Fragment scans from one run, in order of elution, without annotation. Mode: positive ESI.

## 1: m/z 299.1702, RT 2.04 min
m/z	int
87.0427	698
110.0959	620
154.0968	1318
164.0802	837
171.1144	936
182.0913	504
199.1174	875
213.1314	443
281.1597	947
299.1708	10000

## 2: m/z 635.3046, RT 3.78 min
m/z	int
343.1646	10000
344.1690	2979
345.1702	442
466.2354	510
467.2354	516
510.2289	332
511.2466	406
635.3062	1925

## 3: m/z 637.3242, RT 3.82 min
m/z	int
343.1658	4355
344.1726	10000
345.1759	2278
469.2567	1876
470.2604	527
512.2380	1354
513.2408	565
637.3250	4724

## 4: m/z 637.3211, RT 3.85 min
m/z	int
333.0601	367
343.1635	4534
344.1712	10000
345.1757	2255
469.2565	2368
470.2677	792
512.2421	1564
513.2456	345
602.0191	350
635.2966	337
637.3226	3438

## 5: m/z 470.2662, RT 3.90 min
m/z	int
110.0708	988
126.0891	399
156.0727	1515
166.0863	1438
167.0887	399
178.0854	410
180.1025	717
285.1583	972
301.1556	645
303.1692	558
344.1727	2089
345.1794	10000
346.1852	2866
347.1906	619
468.3073	1321
470.2620	4177

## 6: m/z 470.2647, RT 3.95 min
m/z	int
110.0687	867
126.0896	833
156.0760	1892
166.0867	656
303.1786	540
344.1818	772
345.1796	10000
346.1832	2418
468.3062	717
470.2668	6196

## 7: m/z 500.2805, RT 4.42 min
m/z	int
166.0844	240
380.3315	6270
381.3351	2054
381.3793	197
382.3385	235
500.2807	10000

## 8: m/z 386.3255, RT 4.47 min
m/z	int
214.1796	494
216.1934	1156
386.3258	10000

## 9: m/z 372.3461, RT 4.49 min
m/z	int
202.2154	413
213.1586	394
216.1933	645
372.3481	10000

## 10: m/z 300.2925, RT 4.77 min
m/z	int
120.0791	540
124.0727	752
148.0741	578
158.1877	442
166.0853	1565
180.0983	552
198.1261	567
214.1092	975
215.1166	2747
215.1504	767
226.1211	635
227.1180	401
228.1244	1349
229.1312	812
230.1408	884
243.1484	10000
244.1538	847
257.1597	435
273.1201	465
274.1307	495
288.1456	393
300.2888	2068

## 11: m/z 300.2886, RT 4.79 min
m/z	int
123.0430	463
124.0736	1270
148.0765	828
166.0851	1362
187.1207	337
198.1260	453
200.1313	383
213.1026	748
214.1068	552
215.1173	1959
215.1532	472
226.1232	752
227.1164	627
228.1257	1699
229.1326	1047
230.1419	2113
243.1484	10000
244.1532	876
246.1335	371
274.1321	453
288.1463	444
300.2882	491

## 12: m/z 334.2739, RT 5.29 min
m/z	int
80.0497	1426
334.2730	10000

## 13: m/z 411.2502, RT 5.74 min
m/z	int
119.0835	490
411.2501	10000

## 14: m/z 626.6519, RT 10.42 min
m/z	int
190.9012	931
413.9813	344
415.9675	329
456.9863	332
476.9911	344
477.9980	302
478.9922	367
540.0076	394
541.0075	1332
542.0154	569
559.0148	522
560.0253	327
622.0316	470
623.0319	10000
624.0350	5879
625.0331	663

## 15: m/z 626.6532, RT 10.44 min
m/z	int
190.9006	750
393.9650	414
394.9729	305
413.9756	395
414.9796	334
415.9673	352
455.9844	408
456.9942	307
476.9985	530
477.9864	440
478.9963	628
540.0002	323
541.0088	1482
542.0119	567
559.0184	562
622.0277	559
623.0316	10000
624.0335	7114
625.0345	740

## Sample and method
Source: Homo sapiens
MS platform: impact
Material: feces
Clinical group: Crohn's disease
Treatment: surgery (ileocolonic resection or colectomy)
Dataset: SEED Grants - IBD Fecal
